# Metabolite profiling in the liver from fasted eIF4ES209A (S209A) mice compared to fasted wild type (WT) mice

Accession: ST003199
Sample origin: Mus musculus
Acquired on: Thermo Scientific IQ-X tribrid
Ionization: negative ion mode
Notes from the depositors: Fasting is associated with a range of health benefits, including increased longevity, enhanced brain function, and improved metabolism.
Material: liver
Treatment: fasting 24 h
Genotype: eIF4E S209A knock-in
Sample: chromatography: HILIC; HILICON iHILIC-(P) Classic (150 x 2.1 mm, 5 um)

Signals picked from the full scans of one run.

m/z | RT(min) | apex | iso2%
760.492 | 1.48 | 2.9e5 | -
270.171 | 1.48 | 2.9e5 | -
116.960 | 1.48 | 2.9e5 | -
239.165 | 1.48 | 2.8e5 | -
321.174 | 1.48 | 2.5e5 | -
128.035 | 1.48 | 2.5e5 | -
389.218 | 1.48 | 2.5e5 | -
736.492 | 1.48 | 2.5e5 | -
197.155 | 1.48 | 2.4e5 | -
742.537 | 1.48 | 2.4e5 | -
420.206 | 1.48 | 2.3e5 | -
121.030 | 1.48 | 2.3e5 | -
136.892 | 1.48 | 2.2e5 | -
712.492 | 1.48 | 1.9e5 | -
115.004 | 1.48 | 1.9e5 | -
301.217 | 1.48 | 1.8e5 | -
415.234 | 1.48 | 1.8e5 | -
165.041 | 1.48 | 1.7e5 | -
251.202 | 1.48 | 1.6e5 | -
327.218 | 1.48 | 1.6e5 | -
75.009 | 1.48 | 1.5e5 | -
786.507 | 1.48 | 1.5e5 | -
122.025 | 1.48 | 1.4e5 | -
185.082 | 1.48 | 1.4e5 | -
279.233 | 1.50 | 5.3e6 | 2
281.249 | 1.50 | 2.3e6 | 2
501.322 | 1.50 | 9.4e5 | -
287.223 | 1.50 | 5.9e5 | -
297.243 | 1.50 | 5.0e5 | -
227.202 | 1.50 | 4.9e5 | -
94.981 | 1.50 | 3.9e5 | -
374.245 | 1.50 | 3.9e5 | -
202.054 | 1.50 | 3.7e5 | -
155.108 | 1.50 | 3.3e5 | -
341.233 | 1.50 | 3.1e5 | -
173.118 | 1.50 | 3.1e5 | -
309.222 | 1.50 | 2.4e5 | -
117.997 | 1.50 | 2.1e5 | -
415.249 | 1.50 | 1.9e5 | -
185.118 | 1.50 | 1.9e5 | -
331.249 | 1.50 | 1.8e5 | -
236.134 | 1.50 | 1.6e5 | -
272.145 | 1.50 | 1.5e5 | -
257.176 | 1.50 | 1.3e5 | -
143.108 | 1.53 | 4.7e6 | -
498.289 | 1.53 | 4.5e6 | 3
200.129 | 1.53 | 1.7e6 | -
205.160 | 1.53 | 3.8e5 | -
201.113 | 1.53 | 3.4e5 | -
892.570 | 1.53 | 2.2e5 | -
894.585 | 1.53 | 1.7e5 | -
866.555 | 1.55 | 2.0e6 | 25
842.554 | 1.55 | 1.4e6 | -
846.584 | 1.55 | 3.3e5 | 14
229.126 | 1.55 | 3.2e5 | -
215.165 | 1.55 | 2.9e5 | -
244.155 | 1.55 | 2.4e5 | -
870.584 | 1.55 | 2.2e5 | 17
141.092 | 1.55 | 1.8e5 | -
310.683 | 1.55 | 1.7e5 | -
804.554 | 1.55 | 1.5e5 | 23
864.539 | 1.55 | 1.4e5 | -
198.113 | 1.55 | 1.3e5 | -
818.555 | 1.58 | 2.9e6 | 20
568.268 | 1.58 | 1.1e6 | 6
816.539 | 1.58 | 5.9e5 | -
544.268 | 1.58 | 5.5e5 | -
258.618 | 1.58 | 4.7e5 | -
518.243 | 1.58 | 2.9e5 | -
840.539 | 1.58 | 2.9e5 | -
213.150 | 1.58 | 2.8e5 | -
277.156 | 1.58 | 2.6e5 | -
697.481 | 1.58 | 2.2e5 | -
343.213 | 1.58 | 2.1e5 | -
188.039 | 1.58 | 1.8e5 | -
756.554 | 1.58 | 1.8e5 | -
459.260 | 1.58 | 1.7e5 | -
698.487 | 1.58 | 1.6e5 | -
619.289 | 1.60 | 3.4e6 | 8
112.986 | 1.60 | 3.1e6 | -
172.991 | 1.60 | 2.5e6 | -
361.202 | 1.60 | 6.9e5 | -
159.103 | 1.60 | 5.1e5 | -
524.299 | 1.60 | 4.5e5 | -
243.171 | 1.60 | 4.2e5 | -
145.087 | 1.60 | 4.0e5 | -
186.114 | 1.60 | 4.0e5 | -
285.126 | 1.60 | 1.7e5 | -
213.113 | 1.60 | 1.5e5 | -
599.320 | 1.62 | 3.0e6 | 7
129.092 | 1.62 | 2.6e6 | -
171.103 | 1.62 | 1.3e6 | -
182.046 | 1.62 | 3.3e5 | -
116.907 | 1.65 | 9.8e6 | 101
120.901 | 1.65 | 3.5e6 | -
160.897 | 1.65 | 3.1e6 | 97
164.891 | 1.65 | 1.0e6 | -
122.898 | 1.65 | 4.1e5 | -
597.304 | 1.65 | 3.2e5 | -
595.289 | 1.65 | 2.3e5 | -
